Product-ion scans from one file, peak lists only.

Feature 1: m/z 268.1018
217.099 100,
218.102 15
